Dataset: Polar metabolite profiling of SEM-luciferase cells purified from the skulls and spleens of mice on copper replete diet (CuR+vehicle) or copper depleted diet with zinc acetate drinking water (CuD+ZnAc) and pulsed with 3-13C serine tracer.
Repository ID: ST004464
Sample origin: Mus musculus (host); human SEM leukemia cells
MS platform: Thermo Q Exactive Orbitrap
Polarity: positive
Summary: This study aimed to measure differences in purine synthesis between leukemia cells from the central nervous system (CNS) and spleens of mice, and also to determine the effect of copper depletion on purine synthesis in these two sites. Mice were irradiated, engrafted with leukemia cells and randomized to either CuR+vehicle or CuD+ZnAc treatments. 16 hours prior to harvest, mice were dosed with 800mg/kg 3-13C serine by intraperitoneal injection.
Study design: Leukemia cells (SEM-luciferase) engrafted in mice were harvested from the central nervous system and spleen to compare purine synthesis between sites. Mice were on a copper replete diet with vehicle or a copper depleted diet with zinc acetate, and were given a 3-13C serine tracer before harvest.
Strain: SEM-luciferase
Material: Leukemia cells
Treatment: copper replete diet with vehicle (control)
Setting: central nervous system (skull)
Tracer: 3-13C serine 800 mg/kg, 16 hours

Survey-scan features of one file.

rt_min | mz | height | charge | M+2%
9.27 | 673.019 | 3.8e5 | - | -
9.27 | 370.980 | 3.7e5 | - | -
9.27 | 232.077 | 3.1e5 | - | -
9.27 | 458.054 | 3.0e5 | - | -
9.27 | 212.162 | 2.9e5 | - | -
9.27 | 742.054 | 2.9e5 | - | -
9.27 | 758.536 | 2.8e5 | - | -
9.27 | 172.152 | 2.6e5 | - | -
9.27 | 119.085 | 2.3e5 | - | -
9.27 | 431.358 | 2.3e5 | - | -
9.27 | 193.158 | 1.9e5 | - | -
9.28 | 721.473 | 1.1e6 | 1 | -
9.28 | 342.053 | 8.3e5 | - | -
9.28 | 761.556 | 7.0e5 | - | -
9.28 | 639.038 | 6.2e5 | 1 | -
9.28 | 428.059 | 4.8e5 | - | -
9.28 | 680.447 | 4.8e5 | - | -
9.28 | 232.124 | 4.5e5 | - | -
9.28 | 393.083 | 3.8e5 | - | -
9.28 | 337.026 | 3.3e5 | - | -
9.28 | 281.130 | 3.2e5 | - | -
9.28 | 139.056 | 2.7e5 | - | -
9.28 | 774.022 | 2.6e5 | - | -
9.28 | 313.131 | 2.5e5 | - | -
9.28 | 505.981 | 2.4e5 | - | -
9.28 | 263.068 | 1.9e5 | - | -
9.28 | 400.283 | 1.8e5 | - | -
9.28 | 621.406 | 1.8e5 | - | -
9.28 | 237.192 | 1.6e5 | - | -
9.30 | 347.009 | 1.4e6 | 1 | -
9.30 | 97.028 | 1.4e6 | - | -
9.30 | 410.351 | 5.8e5 | - | -
9.30 | 227.063 | 4.0e5 | - | -
9.30 | 172.071 | 3.2e5 | - | -
9.30 | 832.007 | 2.8e5 | - | -
9.30 | 198.148 | 2.8e5 | - | -
9.30 | 202.179 | 2.6e5 | - | -
9.30 | 204.121 | 2.6e5 | - | -
9.30 | 302.075 | 2.4e5 | - | -
9.30 | 378.062 | 2.2e5 | - | -
9.30 | 146.117 | 2.0e5 | - | -
9.30 | 194.084 | 1.7e5 | - | -
9.30 | 71.938 | 1.7e5 | - | -
9.32 | 230.061 | 6.5e5 | - | -
9.32 | 256.088 | 6.4e5 | - | -
9.32 | 192.031 | 3.8e5 | - | -
9.32 | 819.092 | 3.7e5 | - | -
9.32 | 957.072 | 3.2e5 | 1 | -
9.32 | 152.070 | 2.9e5 | - | -
9.32 | 472.100 | 2.3e5 | - | -
9.34 | 755.109 | 7.9e5 | 1 | -
9.34 | 296.052 | 7.8e5 | - | -
9.34 | 380.148 | 3.1e5 | - | -
9.34 | 141.018 | 2.8e5 | - | -
9.34 | 184.096 | 2.7e5 | - | -
9.34 | 354.320 | 2.5e5 | - | -
9.34 | 956.073 | 2.3e5 | - | -
9.34 | 438.195 | 2.3e5 | - | -
9.34 | 168.157 | 2.0e5 | - | -
9.36 | 244.052 | 7.5e5 | - | -
9.36 | 932.100 | 6.1e5 | - | -
9.36 | 729.011 | 2.4e5 | - | -
9.36 | 426.966 | 2.1e5 | - | -
9.36 | 227.180 | 1.8e5 | - | -
9.38 | 210.059 | 9.2e5 | - | -
9.38 | 187.079 | 7.4e5 | - | -
9.38 | 247.087 | 6.9e5 | - | -
9.38 | 649.431 | 6.8e5 | - | -
9.38 | 257.036 | 5.2e5 | - | -
9.38 | 663.419 | 4.0e5 | - | -
9.38 | 733.069 | 2.2e5 | - | -
9.38 | 780.070 | 1.9e5 | - | -
9.40 | 114.091 | 1.5e6 | - | -
9.40 | 260.045 | 1.3e6 | 1 | -
9.40 | 360.097 | 1.2e6 | - | -
9.40 | 791.123 | 1.2e6 | 1 | -
9.40 | 235.088 | 1.0e6 | - | -
9.40 | 239.027 | 1.0e6 | - | -
9.40 | 572.033 | 5.7e5 | - | -
9.40 | 175.070 | 4.5e5 | - | -
9.40 | 278.077 | 3.1e5 | - | -
9.40 | 248.071 | 2.6e5 | - | -
9.40 | 621.973 | 2.4e5 | - | -
9.40 | 325.062 | 2.3e5 | - | -
9.40 | 123.043 | 2.1e5 | - | -
9.40 | 177.086 | 1.8e5 | - | -
9.40 | 251.179 | 1.7e5 | - | -
9.42 | 255.058 | 1.2e6 | - | -
9.42 | 168.065 | 1.2e6 | 1 | -
9.42 | 192.049 | 9.3e5 | - | -
9.42 | 112.039 | 7.6e5 | - | -
9.42 | 126.054 | 6.8e5 | - | -
9.42 | 402.065 | 3.0e5 | - | -
9.42 | 205.080 | 2.8e5 | - | -
9.42 | 319.111 | 2.8e5 | - | -
9.42 | 297.123 | 2.6e5 | - | -
9.42 | 224.073 | 2.2e5 | - | -
9.42 | 174.039 | 2.2e5 | - | -
9.42 | 140.070 | 2.1e5 | - | -
9.42 | 116.143 | 2.0e5 | - | -
